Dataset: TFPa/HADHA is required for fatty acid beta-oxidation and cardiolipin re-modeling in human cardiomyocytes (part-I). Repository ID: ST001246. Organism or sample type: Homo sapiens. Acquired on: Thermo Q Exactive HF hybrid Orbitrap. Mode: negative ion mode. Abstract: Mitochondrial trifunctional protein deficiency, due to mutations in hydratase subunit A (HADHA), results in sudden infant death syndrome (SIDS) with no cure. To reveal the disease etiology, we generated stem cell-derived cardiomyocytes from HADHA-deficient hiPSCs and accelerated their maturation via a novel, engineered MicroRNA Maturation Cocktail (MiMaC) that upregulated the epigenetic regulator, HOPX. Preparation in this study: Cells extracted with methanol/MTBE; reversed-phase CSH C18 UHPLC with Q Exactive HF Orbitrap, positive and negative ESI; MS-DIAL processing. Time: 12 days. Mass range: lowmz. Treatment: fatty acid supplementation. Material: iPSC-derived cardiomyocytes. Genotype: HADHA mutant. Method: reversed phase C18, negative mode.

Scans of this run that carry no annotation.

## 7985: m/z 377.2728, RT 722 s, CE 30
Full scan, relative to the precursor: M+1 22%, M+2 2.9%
96.759; 165,
118.557; 155,
132.646; 159,
189.605; 180,
213.589; 722,
213.615; 999,
330.088; 177

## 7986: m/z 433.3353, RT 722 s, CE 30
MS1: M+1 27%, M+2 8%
232.219; 248,
331.267; 999,
400.003; 249

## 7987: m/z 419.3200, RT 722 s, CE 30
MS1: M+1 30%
87.612; 519,
113.655; 473,
116.895; 511,
159.003; 545,
220.684; 999,
330.426; 586

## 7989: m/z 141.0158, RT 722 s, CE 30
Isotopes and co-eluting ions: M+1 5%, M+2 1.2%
112.855; 999,
114.280; 918

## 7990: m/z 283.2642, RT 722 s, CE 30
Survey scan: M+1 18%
283.170; 5,
283.190; 7,
283.264; 999,
283.323; 7,
283.338; 10

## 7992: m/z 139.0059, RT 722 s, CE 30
96.959; 999,
139.006; 358

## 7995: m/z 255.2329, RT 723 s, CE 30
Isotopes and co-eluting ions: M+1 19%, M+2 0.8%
213.091; 13,
255.233; 999

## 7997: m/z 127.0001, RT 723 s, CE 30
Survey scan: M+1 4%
75.495; 992,
77.968; 885,
111.424; 999

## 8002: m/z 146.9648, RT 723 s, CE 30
70.735; 718,
79.140; 999,
87.178; 793,
134.845; 748

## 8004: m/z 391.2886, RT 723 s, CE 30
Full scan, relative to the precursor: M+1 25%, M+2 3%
88.720; 73,
104.759; 68,
214.282; 218,
214.306; 306,
331.267; 999,
336.137; 67

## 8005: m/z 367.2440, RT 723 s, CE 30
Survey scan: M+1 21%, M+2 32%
89.975; 927,
141.036; 825,
158.975; 999,
217.244; 972,
236.016; 851

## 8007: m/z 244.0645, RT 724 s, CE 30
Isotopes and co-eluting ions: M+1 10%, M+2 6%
100.932; 418,
115.920; 999,
116.927; 39,
132.923; 38,
158.975; 366,
166.033; 34,
184.043; 287,
185.911; 33,
217.901; 100

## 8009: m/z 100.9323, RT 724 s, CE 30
99.925; 437,
100.912; 6,
100.932; 999

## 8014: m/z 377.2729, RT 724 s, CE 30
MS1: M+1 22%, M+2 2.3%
126.162; 220,
185.466; 234,
198.563; 254,
217.966; 999,
219.093; 213

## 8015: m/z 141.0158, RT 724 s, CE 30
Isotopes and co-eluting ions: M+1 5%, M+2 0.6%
75.830; 996,
78.388; 958,
82.955; 973,
84.722; 999

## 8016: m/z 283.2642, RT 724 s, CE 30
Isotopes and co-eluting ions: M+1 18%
283.167; 5,
283.264; 999,
283.324; 6,
283.338; 10

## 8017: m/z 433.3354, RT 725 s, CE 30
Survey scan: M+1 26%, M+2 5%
78.987; 249,
134.052; 244,
195.874; 235,
206.127; 247,
283.262; 274,
331.269; 999,
373.312; 432,
392.051; 262

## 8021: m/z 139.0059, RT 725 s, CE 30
96.959; 999,
139.006; 368

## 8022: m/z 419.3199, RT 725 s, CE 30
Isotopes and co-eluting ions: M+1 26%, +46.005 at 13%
81.084; 889,
92.103; 838,
113.060; 999,
127.074; 943,
413.315; 953

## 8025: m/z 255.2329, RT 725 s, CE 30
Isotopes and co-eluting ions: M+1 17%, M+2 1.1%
213.085; 13,
255.233; 999

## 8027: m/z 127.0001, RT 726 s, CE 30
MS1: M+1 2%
75.421; 999,
83.031; 929

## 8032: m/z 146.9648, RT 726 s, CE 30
76.762; 999,
82.200; 723,
86.755; 754,
108.693; 776,
140.903; 710

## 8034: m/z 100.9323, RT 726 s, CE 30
99.925; 470,
100.932; 999

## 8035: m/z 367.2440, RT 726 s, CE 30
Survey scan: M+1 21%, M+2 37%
89.276; 227,
92.568; 225,
165.580; 253,
172.584; 226,
215.515; 473,
215.540; 999,
275.569; 231

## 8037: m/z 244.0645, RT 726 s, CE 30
100.932; 388,
115.920; 999,
116.927; 34,
132.922; 40,
158.974; 361,
166.032; 43,
184.043; 306,
185.911; 34,
217.901; 85

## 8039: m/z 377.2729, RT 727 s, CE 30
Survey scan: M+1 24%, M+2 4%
85.277; 126,
213.370; 999,
253.957; 117

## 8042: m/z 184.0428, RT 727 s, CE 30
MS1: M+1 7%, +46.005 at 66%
76.969; 41,
90.074; 7,
94.979; 31,
95.105; 6,
113.925; 14,
166.032; 126,
167.151; 5,
182.027; 25,
184.043; 999

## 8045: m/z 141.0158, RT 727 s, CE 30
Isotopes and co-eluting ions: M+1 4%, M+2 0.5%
98.955; 999,
126.870; 781

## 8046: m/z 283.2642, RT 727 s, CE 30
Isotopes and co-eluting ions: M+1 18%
283.191; 7,
283.204; 5,
283.264; 999,
283.340; 9

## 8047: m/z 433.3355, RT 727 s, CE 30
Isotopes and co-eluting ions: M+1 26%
73.028; 176,
78.985; 182,
84.098; 199,
87.007; 192,
150.140; 179,
244.975; 251,
331.267; 999

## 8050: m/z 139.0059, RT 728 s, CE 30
96.959; 999,
139.006; 397

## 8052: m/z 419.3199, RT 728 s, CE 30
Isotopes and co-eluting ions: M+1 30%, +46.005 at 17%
81.378; 856,
157.989; 915,
269.009; 999

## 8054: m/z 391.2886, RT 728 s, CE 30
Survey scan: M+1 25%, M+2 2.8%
98.001; 86,
169.129; 76,
216.256; 203,
284.074; 94,
331.266; 999

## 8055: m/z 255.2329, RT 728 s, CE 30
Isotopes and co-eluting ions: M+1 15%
213.086; 11,
255.233; 999

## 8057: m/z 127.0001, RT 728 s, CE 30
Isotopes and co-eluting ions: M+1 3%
102.842; 910,
103.518; 999

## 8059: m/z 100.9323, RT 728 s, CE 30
99.925; 488,
100.932; 999,
100.953; 7

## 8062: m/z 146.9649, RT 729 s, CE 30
80.361; 806,
97.264; 999

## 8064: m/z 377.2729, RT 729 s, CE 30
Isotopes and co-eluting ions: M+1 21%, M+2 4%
213.072; 185,
214.304; 999,
369.175; 185,
372.200; 168

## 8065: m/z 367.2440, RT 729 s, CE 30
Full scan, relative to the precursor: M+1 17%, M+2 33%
215.527; 999

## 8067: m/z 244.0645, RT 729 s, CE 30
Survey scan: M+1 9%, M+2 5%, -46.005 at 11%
100.932; 420,
115.920; 999,
116.927; 57,
132.923; 33,
158.975; 374,
166.032; 31,
184.043; 295,
185.911; 32,
217.901; 106
